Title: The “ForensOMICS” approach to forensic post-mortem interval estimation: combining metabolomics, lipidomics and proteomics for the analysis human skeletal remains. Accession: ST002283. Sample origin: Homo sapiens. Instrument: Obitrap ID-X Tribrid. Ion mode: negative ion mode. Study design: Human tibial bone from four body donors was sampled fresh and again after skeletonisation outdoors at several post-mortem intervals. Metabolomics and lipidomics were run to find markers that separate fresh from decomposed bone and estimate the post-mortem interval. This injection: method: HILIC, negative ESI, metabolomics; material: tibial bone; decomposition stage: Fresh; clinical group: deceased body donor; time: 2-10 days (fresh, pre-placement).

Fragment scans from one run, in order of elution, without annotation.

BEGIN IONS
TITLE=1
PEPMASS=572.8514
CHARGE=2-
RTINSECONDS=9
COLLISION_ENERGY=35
122.9348 8
125.7236 7
173.4065 100
181.2713 8
192.2159 8
254.6774 9
265.4926 11
358.5471 12
388.1936 11
395.0894 10
421.2755 10
526.3337 13
531.5625 10
806.4835 11
948.5792 12
972.3332 11
1073.3580 11
1096.8531 11
END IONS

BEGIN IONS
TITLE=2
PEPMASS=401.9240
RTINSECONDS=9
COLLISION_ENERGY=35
129.9751 100
189.1347 40
351.2185 33
373.1562 32
END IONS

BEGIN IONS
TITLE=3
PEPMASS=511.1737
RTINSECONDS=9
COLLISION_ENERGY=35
74.8730 38
102.9561 89
112.9851 55
238.9297 73
333.0715 100
381.1950 34
381.7049 31
456.0654 36
465.1682 74
END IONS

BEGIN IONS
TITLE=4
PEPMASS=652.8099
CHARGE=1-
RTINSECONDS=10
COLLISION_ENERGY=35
120.0824 88
139.0926 85
301.1827 100
329.8467 97
END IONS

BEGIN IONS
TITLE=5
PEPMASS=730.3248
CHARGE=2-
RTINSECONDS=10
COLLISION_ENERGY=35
147.2920 27
147.3008 38
147.3096 82
147.3190 38
147.3284 39
158.9745 36
173.4020 100
173.4115 67
198.1678 23
423.7635 21
450.1426 23
495.4432 22
515.2216 22
552.3349 37
594.3800 37
654.9001 24
684.4269 43
918.4376 26
END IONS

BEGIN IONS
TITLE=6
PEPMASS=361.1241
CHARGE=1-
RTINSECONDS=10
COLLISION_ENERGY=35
61.9879 100
64.9428 4
84.0817 4
207.2539 5
END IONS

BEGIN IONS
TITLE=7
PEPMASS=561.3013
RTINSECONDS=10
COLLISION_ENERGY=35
90.8667 58
112.9851 100
184.9609 63
294.2657 71
370.2920 66
430.3647 63
470.4197 72
END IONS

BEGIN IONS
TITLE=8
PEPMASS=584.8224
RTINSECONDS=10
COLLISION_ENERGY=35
93.9207 62
153.9413 59
167.8094 80
186.0169 64
204.0431 78
244.8868 100
259.9403 64
286.1327 73
313.2928 63
344.1172 58
514.5317 69
END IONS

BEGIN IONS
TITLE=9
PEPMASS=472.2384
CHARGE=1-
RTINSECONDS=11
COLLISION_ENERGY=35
74.3683 14
135.6660 14
137.8983 14
152.3947 16
155.7108 15
167.6679 14
173.4002 21
173.4094 100
179.7247 14
228.1354 14
229.7188 15
234.5305 16
368.0759 17
END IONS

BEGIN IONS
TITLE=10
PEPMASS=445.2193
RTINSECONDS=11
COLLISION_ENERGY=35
68.9952 27
112.9849 100
134.8528 6
348.1517 7
383.1959 7
END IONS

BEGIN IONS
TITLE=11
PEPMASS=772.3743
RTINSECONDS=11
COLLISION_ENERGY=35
100.9329 78
114.0978 43
117.0011 46
121.9288 48
137.9090 53
158.9741 77
228.8624 64
371.0004 64
435.7335 65
448.6826 63
479.7146 62
490.9437 74
594.3806 100
END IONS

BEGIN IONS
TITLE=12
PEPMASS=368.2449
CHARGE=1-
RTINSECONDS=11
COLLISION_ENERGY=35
75.8826 16
89.0332 19
100.1104 16
183.0487 23
199.0446 41
224.0759 67
268.0651 17
271.8959 21
296.0978 47
324.0912 100
END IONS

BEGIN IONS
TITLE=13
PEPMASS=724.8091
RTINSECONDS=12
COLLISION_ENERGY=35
112.9856 82
145.0434 42
157.0583 44
218.2557 40
248.8993 100
254.0913 43
267.9799 40
316.8872 63
452.8596 60
482.6963 46
END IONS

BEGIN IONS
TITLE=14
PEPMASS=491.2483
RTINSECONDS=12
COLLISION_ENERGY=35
87.0430 8
100.9330 100
115.9200 58
139.8309 8
152.1502 9
158.9745 79
174.2079 10
203.9332 8
221.9445 8
244.0096 9
322.6671 9
445.3525 17
END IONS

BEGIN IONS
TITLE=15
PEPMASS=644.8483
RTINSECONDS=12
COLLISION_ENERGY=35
110.1062 30
151.8906 32
169.1003 34
174.9554 40
304.9124 100
598.3724 46
END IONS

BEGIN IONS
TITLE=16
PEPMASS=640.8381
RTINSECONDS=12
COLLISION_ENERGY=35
100.1011 86
108.8475 100
110.9802 93
244.8651 71
248.0618 86
636.8383 90
638.0109 87
END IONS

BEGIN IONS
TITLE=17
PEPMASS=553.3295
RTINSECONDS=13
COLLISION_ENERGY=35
80.8791 37
100.9331 49
121.1634 38
158.9748 100
213.2533 43
402.4850 39
END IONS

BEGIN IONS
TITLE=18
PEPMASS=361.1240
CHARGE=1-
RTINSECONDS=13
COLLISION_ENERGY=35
61.9878 100
84.2478 5
86.2316 5
105.5105 5
136.0810 5
173.4049 44
279.8981 6
END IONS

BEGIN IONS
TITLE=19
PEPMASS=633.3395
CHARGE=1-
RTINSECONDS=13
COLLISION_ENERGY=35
127.8862 93
131.1190 88
172.1863 90
409.3003 88
411.7830 95
458.6923 81
532.2473 83
546.8522 100
END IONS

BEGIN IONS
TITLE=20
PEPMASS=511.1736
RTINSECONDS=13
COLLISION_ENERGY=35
92.0791 26
98.8812 22
102.9561 73
158.9747 30
181.0413 30
193.8901 29
217.9963 26
238.9302 40
260.8817 29
291.2188 27
315.0612 32
333.0713 100
396.8552 25
465.1667 64
END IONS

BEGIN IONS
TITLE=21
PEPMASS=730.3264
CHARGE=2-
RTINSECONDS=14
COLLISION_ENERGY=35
144.2049 9
158.9750 17
173.3995 24
173.4089 100
191.9543 11
272.6176 11
301.6120 10
330.8156 10
405.2898 9
409.2511 14
462.2842 16
521.3371 11
539.4933 12
552.3352 21
594.3806 11
684.4307 26
772.8365 11
826.4264 10
END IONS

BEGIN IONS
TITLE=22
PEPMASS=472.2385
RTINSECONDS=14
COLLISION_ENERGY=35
122.0809 96
130.9572 87
270.2440 97
390.8216 100
END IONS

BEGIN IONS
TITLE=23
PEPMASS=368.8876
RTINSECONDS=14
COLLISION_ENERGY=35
121.9194 24
123.0243 25
123.0294 24
164.9263 100
178.0585 25
216.0279 25
325.0940 47
326.2908 33
END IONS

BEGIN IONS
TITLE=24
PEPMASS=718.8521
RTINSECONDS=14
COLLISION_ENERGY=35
94.9628 62
174.9559 89
242.9440 100
437.2517 65
557.3286 62
606.7309 73
END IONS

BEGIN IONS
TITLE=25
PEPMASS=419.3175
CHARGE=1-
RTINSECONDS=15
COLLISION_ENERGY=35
67.9646 15
87.0719 18
89.0238 100
148.9561 37
328.7327 16
337.3399 17
357.2823 18
400.0204 19
END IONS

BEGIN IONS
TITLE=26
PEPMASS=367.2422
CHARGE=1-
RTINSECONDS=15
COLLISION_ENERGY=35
70.1015 23
118.0853 24
153.9965 21
199.0439 28
209.8737 20
224.0589 24
224.0760 83
254.9240 26
296.0963 79
311.1225 25
324.0917 100
END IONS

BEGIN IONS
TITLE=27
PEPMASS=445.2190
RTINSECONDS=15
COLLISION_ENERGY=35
68.9952 31
81.8910 5
85.1040 4
105.9710 4
112.9849 100
138.8261 5
158.1063 4
231.0250 4
269.0856 5
320.2322 4
328.1103 5
352.7773 4
364.4346 5
370.8045 4
380.9733 4
393.7777 5
END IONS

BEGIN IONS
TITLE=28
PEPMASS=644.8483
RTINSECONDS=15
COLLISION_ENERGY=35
81.9346 31
101.0724 29
150.8181 32
163.7987 30
273.7699 29
304.9124 100
324.6533 41
390.3406 28
418.3375 31
431.9211 31
444.2776 36
445.4961 31
494.5912 30
527.1472 34
543.1921 31
END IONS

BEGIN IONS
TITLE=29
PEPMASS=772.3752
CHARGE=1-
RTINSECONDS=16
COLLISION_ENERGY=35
92.9870 45
99.9404 58
100.9329 80
104.1230 55
111.8504 53
115.9201 81
123.0732 56
158.9747 100
172.1796 67
233.7860 87
234.9517 67
END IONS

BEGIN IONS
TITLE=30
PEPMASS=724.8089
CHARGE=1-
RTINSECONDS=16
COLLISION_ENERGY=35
96.1261 44
112.0951 46
112.9858 94
123.0215 67
238.9096 47
248.8996 96
259.7898 45
353.3179 47
384.8753 100
452.8645 72
477.3259 49
485.3197 62
526.1754 53
634.3144 54
END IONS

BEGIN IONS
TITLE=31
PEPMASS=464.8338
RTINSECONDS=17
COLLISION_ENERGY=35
119.1228 14
260.8718 100
328.8597 23
367.7634 16
396.8461 21
447.1947 18
END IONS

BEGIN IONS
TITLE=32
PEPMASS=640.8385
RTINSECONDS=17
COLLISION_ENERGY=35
86.9032 70
115.9589 76
123.0840 85
164.9263 97
181.1460 74
186.8196 87
244.2019 83
346.0790 77
449.0521 78
516.6069 100
END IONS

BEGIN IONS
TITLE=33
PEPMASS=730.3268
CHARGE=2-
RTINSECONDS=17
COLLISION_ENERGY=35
135.5487 6
148.0134 7
158.9741 15
161.0029 6
173.4044 100
191.0636 8
207.7894 9
375.3224 8
455.6939 9
462.2869 12
536.7242 9
552.3339 16
594.3811 11
667.9335 8
684.4312 14
1324.3075 10
END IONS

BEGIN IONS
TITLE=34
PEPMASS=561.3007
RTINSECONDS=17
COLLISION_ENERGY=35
85.8916 75
86.0363 73
112.9849 90
123.0259 89
274.8621 83
332.7634 95
342.3145 95
360.8875 93
408.0807 100
496.2098 93
END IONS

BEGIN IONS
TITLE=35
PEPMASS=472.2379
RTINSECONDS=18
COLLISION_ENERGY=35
68.0348 88
70.0052 88
123.0462 100
181.9960 86
END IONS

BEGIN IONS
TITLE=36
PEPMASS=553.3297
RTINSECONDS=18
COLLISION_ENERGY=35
84.9880 40
100.9331 100
143.1471 49
158.9750 84
162.9007 41
173.8877 52
194.9619 44
291.7665 41
504.5917 46
END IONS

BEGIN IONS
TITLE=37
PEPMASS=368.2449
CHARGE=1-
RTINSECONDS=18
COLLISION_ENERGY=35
64.9746 21
79.9522 19
105.9169 21
123.1107 22
151.9699 21
190.0700 27
224.0759 64
251.9983 28
296.0979 46
324.0913 100
END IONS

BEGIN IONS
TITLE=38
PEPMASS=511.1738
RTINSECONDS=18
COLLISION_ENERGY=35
91.1137 19
102.9562 88
110.0002 21
118.9278 21
175.0685 20
203.8473 23
238.9304 36
333.0719 100
344.0389 23
465.1689 92
END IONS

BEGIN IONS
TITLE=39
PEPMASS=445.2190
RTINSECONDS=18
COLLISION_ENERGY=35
68.9951 30
91.1022 5
93.9277 5
104.9532 6
112.9849 100
166.8456 5
191.8632 4
203.9772 4
END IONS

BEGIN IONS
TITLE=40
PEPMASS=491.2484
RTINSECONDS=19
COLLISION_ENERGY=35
83.1144 7
89.1242 9
100.9330 90
115.9200 62
158.9746 100
331.2666 9
371.9753 9
431.2662 8
445.3525 14
END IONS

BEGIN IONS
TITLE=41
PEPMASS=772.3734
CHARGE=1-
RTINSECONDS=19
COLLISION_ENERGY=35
100.9333 79
103.8558 50
109.0264 47
111.8961 50
123.0965 62
155.9478 63
158.9748 77
171.1323 64
231.1448 92
239.7784 75
301.9296 92
462.2883 100
594.3890 91
631.3494 79
638.1826 91
726.4805 87
END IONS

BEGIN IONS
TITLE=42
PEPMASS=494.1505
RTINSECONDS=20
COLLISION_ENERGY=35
225.9480 65
242.8652 55
271.1235 54
277.1094 55
316.0501 60
448.1452 100
451.7961 58
END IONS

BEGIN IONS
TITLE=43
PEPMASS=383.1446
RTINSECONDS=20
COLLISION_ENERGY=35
85.1898 16
91.4105 15
107.7003 17
116.4163 15
119.3416 17
147.2903 21
147.2988 32
147.3078 62
147.3180 54
147.3268 22
147.3364 19
150.0923 16
161.2782 19
173.4030 100
173.4121 40
176.4324 16
246.8841 20
281.5691 16
END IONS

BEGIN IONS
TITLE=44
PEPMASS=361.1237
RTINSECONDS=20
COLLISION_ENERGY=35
61.9878 100
73.9183 5
76.0006 4
146.0425 5
226.1188 6
251.0114 6
END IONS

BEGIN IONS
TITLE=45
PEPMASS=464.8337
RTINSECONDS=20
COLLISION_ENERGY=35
95.0096 14
169.2160 15
260.8719 100
289.9986 16
328.8591 53
392.4773 16
396.7846 27
396.8470 21
END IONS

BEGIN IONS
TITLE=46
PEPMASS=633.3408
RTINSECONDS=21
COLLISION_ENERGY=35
83.9759 83
116.0486 85
164.1781 86
316.1582 81
437.4098 92
481.2473 88
612.2985 100
END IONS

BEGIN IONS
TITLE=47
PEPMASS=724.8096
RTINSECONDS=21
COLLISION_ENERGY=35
112.9855 88
248.9002 92
260.7163 46
316.8874 95
316.9478 79
382.0124 47
452.8629 100
456.3027 54
506.3020 57
591.6637 47
610.3716 57
635.6318 50
644.2857 56
END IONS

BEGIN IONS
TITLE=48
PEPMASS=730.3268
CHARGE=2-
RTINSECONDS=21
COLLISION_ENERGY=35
147.2775 17
147.2947 29
147.3043 31
147.3133 78
147.3234 29
147.3313 30
147.3398 17
148.1505 14
173.4003 33
173.4095 100
242.7621 19
254.9150 24
322.9024 34
352.4422 18
595.3842 23
685.4334 28
1116.2360 24
1296.6550 23
END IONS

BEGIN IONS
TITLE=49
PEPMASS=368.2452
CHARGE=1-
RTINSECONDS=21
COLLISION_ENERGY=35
224.0761 42
268.0647 18
296.0965 36
297.2532 15
324.0917 100
339.1777 15
END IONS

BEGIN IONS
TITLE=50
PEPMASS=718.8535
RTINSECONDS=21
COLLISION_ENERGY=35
89.0896 48
103.8985 53
174.9558 79
225.7617 48
242.9439 100
289.3466 49
384.4279 54
395.0385 60
577.0602 53
675.8925 57
END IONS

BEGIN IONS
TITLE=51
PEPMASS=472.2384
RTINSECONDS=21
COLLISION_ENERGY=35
72.9599 78
84.0511 83
98.9688 85
206.8583 97
274.1422 80
297.7004 89
325.8884 96
343.3814 89
345.4014 100
353.0120 95
END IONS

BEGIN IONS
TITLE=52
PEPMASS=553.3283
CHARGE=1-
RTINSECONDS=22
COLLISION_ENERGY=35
73.9488 68
100.9330 88
157.2040 83
158.9746 100
262.0370 71
313.9937 73
328.3427 73
END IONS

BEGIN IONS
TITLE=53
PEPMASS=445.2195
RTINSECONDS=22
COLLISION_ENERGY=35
68.9952 33
104.9534 8
112.9849 100
230.1600 4
263.2305 5
288.1624 5
END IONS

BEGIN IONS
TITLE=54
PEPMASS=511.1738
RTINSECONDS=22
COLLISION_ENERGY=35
90.9276 27
102.9563 49
124.0608 21
137.0226 21
238.8698 34
238.9307 55
315.0624 27
333.0717 100
338.2650 28
349.7690 23
387.4289 22
465.1666 49
END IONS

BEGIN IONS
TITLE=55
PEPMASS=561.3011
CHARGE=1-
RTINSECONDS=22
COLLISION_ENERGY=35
112.9850 100
168.8589 56
293.1877 48
357.8972 59
445.3244 61
451.3792 58
547.4924 54
END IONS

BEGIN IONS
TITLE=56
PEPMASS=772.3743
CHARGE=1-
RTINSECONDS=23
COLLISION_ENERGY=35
100.9328 100
103.9281 47
108.0985 54
120.9744 52
123.0207 73
142.8249 63
147.8577 61
174.8966 67
181.9152 63
192.0982 71
225.8569 84
340.7989 80
340.9744 77
353.1433 84
524.1337 82
END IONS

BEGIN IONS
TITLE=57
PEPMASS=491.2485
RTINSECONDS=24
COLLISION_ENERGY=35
100.9329 100
114.9028 9
115.9200 54
158.9745 89
475.9696 9
END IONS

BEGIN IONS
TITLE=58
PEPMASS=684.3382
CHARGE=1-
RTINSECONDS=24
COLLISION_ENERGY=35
112.9847 100
204.2011 31
255.7237 33
262.8859 31
271.0439 35
317.9000 44
377.3434 38
462.5398 34
539.8474 36
663.4859 38
END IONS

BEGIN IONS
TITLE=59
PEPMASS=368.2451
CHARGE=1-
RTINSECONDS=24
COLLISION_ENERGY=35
111.1276 23
123.0893 23
141.0792 22
185.0388 22
199.0445 40
224.0761 100
229.0542 22
296.0971 57
305.0735 21
324.0923 91
339.1639 27
350.7301 24
END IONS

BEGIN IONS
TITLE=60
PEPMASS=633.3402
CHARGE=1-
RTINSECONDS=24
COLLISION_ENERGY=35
92.0585 94
96.0504 89
123.0778 98
123.8702 91
146.1690 94
150.0708 84
150.8621 100
247.2756 90
272.0528 100
511.9910 97
END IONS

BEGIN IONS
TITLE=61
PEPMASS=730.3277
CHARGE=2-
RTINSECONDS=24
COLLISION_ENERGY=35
147.2959 19
147.3053 35
147.3150 61
147.3239 24
147.3340 16
158.9746 28
173.4038 100
258.5047 16
294.5828 16
357.5595 18
395.5932 16
552.3335 37
594.3799 24
684.4302 42
686.6108 16
818.9918 20
938.8201 19
1373.1854 17
END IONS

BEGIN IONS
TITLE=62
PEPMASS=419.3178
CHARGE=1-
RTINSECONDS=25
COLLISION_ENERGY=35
64.9476 22
89.0238 100
101.9362 23
123.1117 22
148.9567 37
217.0988 20
257.8835 25
330.2965 25
357.2818 52
375.2740 31
END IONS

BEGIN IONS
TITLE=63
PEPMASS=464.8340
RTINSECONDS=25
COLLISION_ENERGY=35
74.0734 19
90.1220 22
123.0657 19
146.9222 20
180.0554 17
197.0903 21
260.8723 100
275.1343 19
328.8599 50
396.8457 38
450.5523 21
END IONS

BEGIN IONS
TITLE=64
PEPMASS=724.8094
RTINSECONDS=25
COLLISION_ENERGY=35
112.9856 67
177.7896 44
248.8999 100
384.8767 79
452.8618 79
END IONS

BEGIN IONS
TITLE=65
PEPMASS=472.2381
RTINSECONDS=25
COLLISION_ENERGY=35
83.9605 89
93.0199 93
100.0545 90
301.3185 99
364.7906 100
END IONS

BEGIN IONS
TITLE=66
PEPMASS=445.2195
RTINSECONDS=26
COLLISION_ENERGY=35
66.9063 6
68.9952 33
81.0176 6
112.9849 100
250.0253 6
END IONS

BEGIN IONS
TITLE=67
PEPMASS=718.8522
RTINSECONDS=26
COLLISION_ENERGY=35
84.0488 40
89.9469 41
105.1191 38
129.8927 52
143.8476 43
174.9561 100
284.9602 41
310.8705 75
372.4083 44
382.3833 60
425.4732 40
429.3943 46
446.8478 49
488.5504 44
511.4941 39
573.6436 42
END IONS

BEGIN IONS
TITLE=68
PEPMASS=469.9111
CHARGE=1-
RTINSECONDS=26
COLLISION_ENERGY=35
110.0100 39
129.9751 100
261.3302 42
319.6799 45
END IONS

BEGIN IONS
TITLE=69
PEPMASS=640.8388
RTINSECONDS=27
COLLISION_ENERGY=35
99.7777 9
117.7268 8
121.3169 9
130.0477 9
151.4487 9
168.7254 9
173.4075 100
203.1182 8
231.2850 8
279.5814 10
END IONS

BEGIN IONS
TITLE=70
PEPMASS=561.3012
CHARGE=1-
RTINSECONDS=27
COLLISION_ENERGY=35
79.9565 77
91.0372 56
107.0837 66
112.9849 100
119.0265 65
143.1497 65
244.9249 60
420.0439 73
523.8226 68
END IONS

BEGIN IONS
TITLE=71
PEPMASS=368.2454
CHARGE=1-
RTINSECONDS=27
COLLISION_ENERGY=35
66.0861 14
80.0207 18
156.1923 15
183.0494 16
199.0440 21
200.2336 17
224.0752 33
230.9623 17
296.0975 36
324.0913 100
END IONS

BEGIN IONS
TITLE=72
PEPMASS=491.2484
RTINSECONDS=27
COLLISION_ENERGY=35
72.9185 10
96.9555 11
100.9330 100
105.0615 10
112.1379 12
113.0242 9
115.9200 65
126.9808 12
158.9746 98
177.8498 12
200.9256 10
201.1036 11
280.8346 11
311.6961 11
461.5413 11
END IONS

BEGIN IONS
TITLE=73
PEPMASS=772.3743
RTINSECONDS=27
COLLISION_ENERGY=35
100.9331 61
115.9200 42
145.8925 47
158.9746 100
190.8694 41
288.9294 49
326.6998 50
491.5618 50
495.9093 50
594.3831 82
720.4205 50
END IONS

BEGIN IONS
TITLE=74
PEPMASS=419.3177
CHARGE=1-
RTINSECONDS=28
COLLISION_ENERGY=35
70.0232 24
87.9511 31
89.0239 100
113.9247 28
148.9560 60
216.0872 27
243.9894 24
268.0842 25
357.2817 61
375.2748 37
403.4293 29
END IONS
